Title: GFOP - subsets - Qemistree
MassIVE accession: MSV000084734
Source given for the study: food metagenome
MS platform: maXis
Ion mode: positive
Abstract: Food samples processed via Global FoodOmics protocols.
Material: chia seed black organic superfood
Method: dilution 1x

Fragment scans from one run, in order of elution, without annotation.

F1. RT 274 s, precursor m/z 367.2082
365.1943:24 367.2087:100

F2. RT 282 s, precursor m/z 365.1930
323.1523:14 363.1809:7 365.1929:100

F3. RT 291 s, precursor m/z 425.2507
130.9999:7 423.2309:14 423.2697:5 425.2515:100

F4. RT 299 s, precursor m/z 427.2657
367.1796:4 425.2497:20 427.2668:100

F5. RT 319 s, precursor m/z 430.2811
125.0895:6 136.0610:100 137.0630:13 227.1235:5 427.2664:6 430.2820:18

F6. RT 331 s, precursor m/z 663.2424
131.0470:1 159.0399:5 175.0351:2 179.0694:2 190.0988:1 202.0589:3 203.0629:3 229.0808:1 323.1254:2 331.1582:1 332.1917:1 333.2096:1 335.2174:1 351.2129:3 352.2198:2 353.2311:5 354.2321:1 423.1385:1 424.1464:3 425.1566:32 426.1609:9 427.1668:2 483.1554:3 622.0214:1 663.2417:100

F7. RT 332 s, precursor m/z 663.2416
131.0492:12 137.0590:6 159.0399:22 203.0622:6 204.0751:12 231.0992:6 291.1068:7 323.1294:20 351.2142:11 353.2221:11 367.1826:9 383.1455:6 425.1573:100 426.1627:37 427.1711:9 483.1629:7 661.2192:9 663.2419:87

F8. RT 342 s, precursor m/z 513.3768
100.1108:3 117.1381:5 143.1170:100 144.1196:8 203.1745:9 285.2274:73 286.2303:14 311.2066:10 312.2093:3 513.3773:5

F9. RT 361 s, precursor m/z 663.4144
281.1413:5 351.1835:100 352.1867:20 369.1946:13 663.4144:5

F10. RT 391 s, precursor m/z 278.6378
56.9675:5 86.0973:10 104.1060:57 112.9899:19 118.9224:6 124.9989:38 131.0001:22 136.9291:45 139.0300:17 149.0107:12 154.9408:17 162.9457:20 163.0146:5 166.0626:11 172.9505:17 180.9551:33 184.0726:100 190.9583:9 192.9564:9 198.9665:26 210.9671:13 216.9767:13 226.0118:5 228.9751:8 240.0978:8 244.0244:6 245.1041:5 258.0427:5

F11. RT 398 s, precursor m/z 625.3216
477.9880:5 540.0064:12 558.0164:5 622.0283:100 623.0322:25

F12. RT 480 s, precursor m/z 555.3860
369.3347:15 555.3862:100

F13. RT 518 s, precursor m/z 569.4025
104.1052:5 123.1162:4 135.1182:3 184.0729:45 215.1267:7 277.2135:4 281.2978:4 282.2798:10 283.2796:10 310.3079:6 311.2916:11 311.3135:11 312.3185:4 368.3531:19 369.3559:6 566.4252:13 567.4211:10 569.4008:100

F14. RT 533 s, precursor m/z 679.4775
184.0708:5 367.2113:6 423.2332:3 557.3300:3 677.4549:12 679.4759:100

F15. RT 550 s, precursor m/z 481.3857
479.3710:14 481.3866:100

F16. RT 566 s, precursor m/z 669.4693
331.1772:1 333.2019:2 335.2227:1 391.2449:11 392.2481:2 666.5000:6 667.4540:17 669.4694:100

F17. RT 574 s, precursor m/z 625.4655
477.9891:5 540.0068:13 558.0146:4 622.0290:100 623.0325:23

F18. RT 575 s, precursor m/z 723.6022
148.9957:1 184.0727:12 185.0759:2 579.5402:1 597.4788:1 601.5254:1 625.5192:1 720.4697:1 720.5858:1 721.4779:1 721.5260:1 721.5932:1 723.6013:100

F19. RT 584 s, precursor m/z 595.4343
104.1079:6 184.0721:22 315.1906:2 317.2075:14 318.2114:5 576.4336:3 592.4695:2 593.4257:6 595.4332:100

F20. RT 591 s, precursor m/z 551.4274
280.2644:3 282.2797:5 551.4271:100

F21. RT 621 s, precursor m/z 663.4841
145.0255:17 177.0535:100 178.0575:13 195.0625:5 311.2966:3 645.4763:4 661.4621:11

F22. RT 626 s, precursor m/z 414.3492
123.0808:4 150.0667:18 151.0743:100 152.0799:14 164.0819:4 191.1061:20 205.1202:3 414.3484:25

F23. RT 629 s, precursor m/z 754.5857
184.0721:100 259.2401:10 276.2675:61 277.2690:15 280.2628:30 281.2655:8 294.2791:8 295.2846:4 337.2735:5 358.3099:4 376.3205:12 377.3281:6 394.3319:9 510.5011:9 511.5040:4 526.4996:9 527.5010:4 538.4966:23 539.5027:11 556.5103:25 557.5093:9 558.5184:4 574.5200:15 575.5218:8 595.4745:14 596.4727:5 597.4861:4 736.5768:6

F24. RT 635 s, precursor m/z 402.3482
108.0549:5 109.0621:3 135.0773:3 136.0510:42 137.0589:100 138.0654:42 139.0670:5 149.0954:7 150.0656:12 163.0733:9 177.0901:70 178.0934:12 191.1062:7 402.3490:31

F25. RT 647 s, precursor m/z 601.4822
317.2104:7 599.4918:5 601.4807:100

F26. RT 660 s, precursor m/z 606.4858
184.0732:2 279.2296:3 304.2588:2 313.2758:4 326.2445:3 327.2481:2 328.2584:3 353.2697:3 591.5008:4 603.5305:6 604.5571:2 606.4858:100

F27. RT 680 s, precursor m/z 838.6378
148.9980:1 184.0728:30 185.0765:2 575.4896:1 838.6374:100

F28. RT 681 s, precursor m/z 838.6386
184.0719:83 185.0764:5 835.6306:3 838.6381:100

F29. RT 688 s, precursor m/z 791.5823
184.0748:21 185.0741:7 197.1127:4 491.3696:5 513.3563:17 514.3619:6 595.4814:6 603.5370:6 605.5550:4 788.6125:3 789.5613:8 789.8958:9 791.5815:100

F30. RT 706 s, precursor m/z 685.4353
685.4368:100

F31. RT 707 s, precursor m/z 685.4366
685.4365:100

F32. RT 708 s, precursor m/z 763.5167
101.0706:100 102.0727:3 120.9654:15 145.9975:3 164.0072:40 184.0699:10 263.2363:3 439.2229:5 457.2323:3 599.5042:24 600.5043:6 621.4849:32 622.4883:11 719.4627:20 720.4694:6 763.5083:15

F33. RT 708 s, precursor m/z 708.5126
439.2052:12 495.2650:56 496.2681:20 551.3293:88 552.3303:28 553.3422:5 607.3902:100 608.3942:29 609.3963:9 663.4550:68 664.4575:35 665.4604:7

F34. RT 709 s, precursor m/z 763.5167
101.0706:100 102.0752:6 120.9659:28 164.0074:71 184.0719:20 263.2362:6 439.2220:9 599.5023:33 600.5083:13 601.5070:4 621.4852:57 622.4886:25 623.4887:7 627.4949:4 719.4621:35 720.4679:10 721.4808:3 763.5089:23

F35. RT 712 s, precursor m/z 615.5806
612.5280:1 615.5808:100

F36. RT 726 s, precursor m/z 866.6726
533.2453:3 592.2468:3 593.2729:7 863.5723:14 864.0722:17 864.5735:9 865.0713:6 866.6713:100

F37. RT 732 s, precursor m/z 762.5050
101.0717:13 120.9655:43 145.9984:5 164.0079:100 184.0718:29 263.2371:7 367.2078:9 439.2183:14 457.2285:16 599.5039:49 600.5057:21 601.5096:5 621.4850:95 622.4884:38 623.4942:9 629.5213:5 639.4962:5 719.4642:49 720.4670:21 721.4698:7 759.4778:17 759.6063:6 759.8663:6 760.4861:12 760.5959:7 762.5080:72

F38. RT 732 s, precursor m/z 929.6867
335.2183:11 336.2250:2 651.4587:6 652.4650:4 762.5118:2 927.6642:7 929.6850:100

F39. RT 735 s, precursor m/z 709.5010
121.1020:5 341.3034:5 573.4888:32 641.5114:100 642.5155:47 643.5224:9 706.4785:5 707.5687:5

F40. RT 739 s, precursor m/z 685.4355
683.5485:5 685.4363:100

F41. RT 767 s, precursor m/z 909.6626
315.1914:23 631.4371:13 632.4429:8 743.6149:2 905.9717:2 906.1336:2 906.6219:2 906.9815:2 907.3251:2 907.7067:2 909.6611:100

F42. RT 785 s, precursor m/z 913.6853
317.2097:9 319.2218:4 595.4757:3 596.4773:2 617.4571:4 633.4485:10 634.4518:4 635.4670:9 636.4681:4 745.6266:3 911.6746:53 913.6909:100
